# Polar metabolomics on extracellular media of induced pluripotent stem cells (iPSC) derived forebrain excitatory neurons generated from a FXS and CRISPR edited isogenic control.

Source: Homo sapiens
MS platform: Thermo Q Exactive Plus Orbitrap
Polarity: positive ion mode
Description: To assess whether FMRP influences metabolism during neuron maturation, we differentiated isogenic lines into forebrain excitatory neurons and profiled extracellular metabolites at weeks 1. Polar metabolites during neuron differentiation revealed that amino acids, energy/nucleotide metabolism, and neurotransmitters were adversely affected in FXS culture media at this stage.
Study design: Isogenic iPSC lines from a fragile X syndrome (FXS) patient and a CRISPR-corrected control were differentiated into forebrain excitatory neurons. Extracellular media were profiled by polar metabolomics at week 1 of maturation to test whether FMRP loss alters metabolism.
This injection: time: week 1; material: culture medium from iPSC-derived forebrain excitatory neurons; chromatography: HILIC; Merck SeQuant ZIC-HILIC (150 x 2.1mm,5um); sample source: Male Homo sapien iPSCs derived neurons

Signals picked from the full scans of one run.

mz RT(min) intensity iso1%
192.175 13.23 2.7e4 -
203.121 13.23 2.7e4 -
185.128 13.23 2.4e4 -
199.185 13.23 2.4e4 -
684.203 13.23 2.2e4 -
235.098 13.23 2.2e4 -
179.118 13.23 1.8e4 -
219.083 13.26 3.7e5 7
237.081 13.26 1.7e5 -
175.129 13.26 1.3e5 -
175.143 13.26 6.9e4 -
368.196 13.26 5.9e4 -
175.044 13.26 4.8e4 -
409.159 13.26 4.4e4 -
253.058 13.26 4.1e4 -
415.176 13.26 3.6e4 -
203.184 13.26 3.3e4 -
96.064 13.26 3.2e4 -
343.045 13.26 3.0e4 -
112.089 13.26 2.6e4 -
358.233 13.26 2.5e4 -
758.221 13.26 2.3e4 -
268.104 13.26 1.9e4 -
254.092 13.28 1.8e5 -
177.119 13.28 4.1e4 -
175.134 13.28 3.8e4 -
387.177 13.28 3.6e4 -
123.092 13.28 3.3e4 -
232.170 13.28 3.2e4 -
156.150 13.28 2.7e4 -
238.115 13.30 2.5e5 10
276.074 13.30 6.2e4 -
213.075 13.30 3.8e4 -
170.081 13.30 2.8e4 -
235.057 13.30 2.3e4 -
104.071 13.33 3.3e5 -
241.065 13.33 5.6e4 -
118.082 13.35 7.1e4 -
150.078 13.35 3.9e4 -
325.047 13.35 3.2e4 -
85.051 13.35 3.0e4 -
160.133 13.35 2.1e4 -
137.107 13.35 2.1e4 -
93.045 13.35 1.9e4 -
140.069 13.38 3.5e4 -
149.082 13.38 2.9e4 -
131.129 13.40 4.5e4 -
84.056 13.40 2.9e4 -
200.201 13.40 2.4e4 -
167.107 13.40 2.4e4 -
170.129 13.40 1.9e4 -
156.073 13.42 1.9e4 -
117.139 13.45 2.7e4 -
174.088 13.45 2.4e4 -
171.109 13.45 2.0e4 -
124.041 13.47 1.9e5 -
229.166 13.47 1.2e5 -
179.154 13.47 1.1e5 -
168.102 13.47 2.8e4 -
158.137 13.47 2.0e4 -
125.986 13.47 1.9e4 -
108.081 13.47 1.8e4 -
252.144 13.50 2.6e4 -
168.946 13.50 2.4e4 -
123.081 13.50 2.3e4 -
195.138 13.50 1.9e4 -
247.176 13.52 6.8e4 -
197.129 13.52 2.8e4 -
138.103 13.52 2.5e4 -
131.090 13.52 2.3e4 -
140.071 13.52 2.1e4 -
238.180 13.57 2.5e4 -
278.248 13.57 2.0e4 -
304.937 13.57 1.9e4 -
131.118 13.59 4.4e5 -
217.950 13.59 3.4e4 -
199.041 13.59 3.1e4 -
130.050 13.59 2.5e4 -
74.091 13.62 5.6e4 -
118.074 13.62 2.7e4 -
268.104 13.62 2.5e4 -
147.065 13.62 2.4e4 -
159.100 13.62 2.4e4 -
167.093 13.62 1.9e4 -
134.081 13.64 2.5e4 -
79.022 13.67 2.2e4 -
203.107 13.67 1.7e4 -
238.144 13.67 1.6e4 -
167.090 13.69 2.2e4 -
209.129 13.72 3.8e4 -
84.056 13.72 3.0e4 -
158.137 13.72 2.1e4 -
105.954 13.72 2.1e4 -
212.106 13.74 4.4e4 -
105.074 13.74 2.3e4 -
229.236 13.74 2.3e4 -
196.133 13.74 2.2e4 -
146.154 13.74 2.1e4 -
170.926 13.74 2.1e4 -
119.093 13.74 1.5e4 -
118.092 13.76 6.6e4 -
291.068 13.76 3.3e4 -
146.092 13.76 2.3e4 -
190.134 13.76 2.0e4 -
126.078 13.76 1.7e4 -
268.893 13.79 3.6e4 -
117.139 13.79 3.1e4 -
373.322 13.79 2.8e4 -
215.094 13.79 2.5e4 -
184.133 13.79 2.4e4 -
160.116 13.79 2.1e4 -
198.080 13.81 2.4e4 -
174.112 13.81 2.2e4 -
117.960 13.81 1.9e4 -
122.970 13.81 1.9e4 -
203.007 13.84 6.4e4 -
222.112 13.84 5.3e4 -
290.034 13.84 3.3e4 -
223.954 13.84 2.8e4 -
203.184 13.84 2.4e4 -
143.011 13.84 1.6e4 -
118.082 13.86 7.3e4 -
194.137 13.86 3.1e4 -
212.033 13.86 2.9e4 -
166.098 13.86 2.8e4 -
119.040 13.86 2.4e4 -
162.076 13.86 2.1e4 -
234.149 13.86 1.9e4 -
103.055 13.86 1.9e4 -
97.065 13.86 1.8e4 -
70.066 13.88 2.2e5 11
167.107 13.88 2.5e4 -
178.963 13.88 2.2e4 -
164.120 13.88 2.0e4 -
188.942 13.88 1.9e4 -
183.169 13.88 1.8e4 -
199.170 13.88 1.8e4 -
104.071 13.91 3.3e5 -
94.046 13.91 2.8e4 -
87.045 13.91 2.7e4 -
198.008 13.91 2.3e4 -
235.080 13.91 2.1e4 -
126.103 13.91 2.0e4 -
118.083 13.93 7.4e4 -
120.091 13.93 4.8e4 -
156.150 13.93 2.9e4 -
147.065 13.93 2.8e4 -
200.128 13.93 2.4e4 -
104.107 13.96 2.9e5 -
199.041 13.96 2.9e4 -
220.040 13.96 2.8e4 -
155.107 13.96 2.5e4 -
106.053 13.96 2.4e4 -
187.108 13.96 2.2e4 -
241.216 13.96 1.8e4 -
118.069 13.98 3.0e4 -
180.138 13.98 2.4e4 -
206.025 13.98 2.0e4 -
283.165 13.98 1.9e4 -
115.050 14.01 2.8e4 -
125.986 14.01 2.3e4 -
227.103 14.01 2.3e4 -
234.918 14.03 3.3e4 -
253.965 14.03 2.0e4 -
220.170 14.03 1.9e4 -
124.039 14.03 1.7e4 -
70.066 14.05 2.4e5 -
268.104 14.05 2.4e4 -
194.940 14.08 3.6e4 -
172.146 14.08 3.3e4 -
165.071 14.08 2.6e4 -
149.071 14.08 2.5e4 -
231.983 14.08 2.3e4 -
97.065 14.08 2.2e4 -
129.074 14.08 2.1e4 -
124.041 14.10 2.0e5 -
168.077 14.10 2.3e4 -
209.154 14.10 1.8e4 -
137.082 14.13 3.8e4 -
261.946 14.13 3.1e4 -
165.102 14.13 2.8e4 -
159.100 14.13 2.7e4 -
189.123 14.13 2.4e4 -
162.091 14.13 1.9e4 -
197.017 14.15 2.8e4 -
183.028 14.15 2.6e4 -
160.116 14.15 2.5e4 -
170.081 14.15 2.5e4 -
136.112 14.15 1.7e4 -
94.046 14.18 2.9e4 -
84.012 14.18 2.4e4 -
405.199 14.18 2.1e4 -
140.972 14.18 2.0e4 -
218.949 14.18 1.9e4 -
220.925 14.18 1.5e4 -
398.265 14.20 2.3e4 -
119.061 14.20 2.0e4 -
187.108 14.20 1.9e4 -
88.073 14.22 2.7e4 -
174.113 14.22 2.3e4 -
